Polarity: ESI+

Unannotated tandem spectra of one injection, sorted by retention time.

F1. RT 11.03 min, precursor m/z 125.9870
79.0181 | 115 / 84.9579 | 124 / 88.0228 | 226 / 97.0277 | 154 / 115.9723 | 129 / 125.9868 | 1000
